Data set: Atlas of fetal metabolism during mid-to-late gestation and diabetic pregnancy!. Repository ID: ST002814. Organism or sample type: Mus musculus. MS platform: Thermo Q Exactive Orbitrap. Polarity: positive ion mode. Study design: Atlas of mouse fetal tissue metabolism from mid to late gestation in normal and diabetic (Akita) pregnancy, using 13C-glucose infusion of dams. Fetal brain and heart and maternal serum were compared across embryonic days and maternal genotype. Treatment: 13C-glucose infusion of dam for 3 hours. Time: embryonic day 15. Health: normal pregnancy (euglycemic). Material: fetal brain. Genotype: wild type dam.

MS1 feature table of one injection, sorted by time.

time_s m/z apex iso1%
1385 169.1333 7.5e4 -
1385 236.0732 5.9e4 -
1385 188.9573 5.0e4 -
1385 190.9570 4.6e4 -
1385 212.0153 3.7e4 -
1385 151.0864 3.7e4 -
1385 180.1016 3.2e4 -
1385 433.3562 2.3e4 -
1385 236.2005 2.1e4 -
1385 400.8864 1.9e4 -
1385 162.0911 1.8e4 -
1385 396.9150 1.8e4 -
1385 226.1219 1.6e4 -
1385 154.1224 1.6e4 -
1385 184.1330 1.4e4 -
1385 179.1176 1.1e4 -
1385 247.1799 1.1e4 -
1385 168.1380 1.0e4 -
1385 164.1068 9.5e3 -
1385 147.9307 8.7e3 -
1388 220.1327 1.1e5 13
1388 202.1224 9.4e4 12
1388 212.0586 3.2e4 -
1388 195.1853 2.7e4 -
1388 181.1696 2.6e4 -
1388 139.1228 1.7e4 -
1388 245.2007 1.7e4 -
1388 132.0766 1.6e4 -
1388 147.0762 1.6e4 -
1388 216.1380 1.0e4 -
1388 250.1907 9.6e3 -
1388 125.1073 9.6e3 -
1391 218.2110 7.9e4 -
1391 158.0962 6.4e4 -
1391 226.1587 1.9e4 -
1391 198.0910 1.6e4 -
1391 195.1128 1.2e4 -
1391 219.1487 1.1e4 -
1391 111.0918 5.2e3 -
1395 122.0601 8.0e4 -
1395 144.0806 3.0e4 -
1395 184.1693 1.8e4 -
1395 614.5700 1.1e4 -
1398 138.0660 2.3e4 -
1398 308.0901 1.5e4 -
1398 642.6013 7.2e3 -
1398 198.0550 6.8e3 -
1402 180.0804 1.0e4 -
1402 208.9342 7.6e3 -
1402 147.0550 6.7e3 -
1406 202.9631 5.6e3 -
1406 300.9274 5.3e3 -
1409 391.9593 1.7e4 -
1409 136.1119 1.3e4 -
1409 193.1697 5.2e3 -
1409 123.1168 4.2e3 -
1409 188.9479 3.8e3 -
1413 298.3459 6.5e3 -
1413 151.0322 6.1e3 -
1417 180.9813 1.4e4 -
1417 270.3145 7.9e3 -
1420 212.1747 3.4e4 -
1420 213.1953 4.6e3 -
1420 371.0281 4.1e3 -
1424 198.0078 4.5e3 -
1424 179.1063 3.7e3 -
1428 193.0016 6.6e4 7
1428 178.9859 3.4e4 -
1428 242.2835 2.3e4 19
1428 214.2523 1.9e4 -
1428 196.0125 1.2e4 -
1428 181.9967 8.3e3 -
1428 295.9719 6.8e3 -
1428 366.2094 4.8e3 -
1428 285.1797 4.1e3 -
1428 170.0810 3.6e3 -
1431 186.9521 9.6e3 -
1431 207.0172 8.2e3 -
1431 164.9703 7.3e3 -
1431 171.0888 4.6e3 -
1431 390.9627 4.5e3 -
1431 139.0863 3.7e3 -
1435 169.0016 9.1e3 -
1435 138.0911 4.4e3 -
1435 241.1440 3.3e3 -
1439 210.0280 9.4e3 -
1439 181.1219 4.9e3 -
1439 500.8880 4.0e3 -
1439 268.1534 3.7e3 -
1439 294.1325 3.7e3 -
1442 212.1182 6.5e3 -
1442 149.0596 3.7e3 -
1446 244.2626 5.0e3 -
1446 241.2156 4.0e3 -
1446 495.9329 4.0e3 -
1446 361.2111 3.8e3 -
1446 421.3206 3.8e3 -
1449 187.1437 3.9e3 -
1449 112.0507 3.7e3 -
1453 194.1536 8.6e3 -
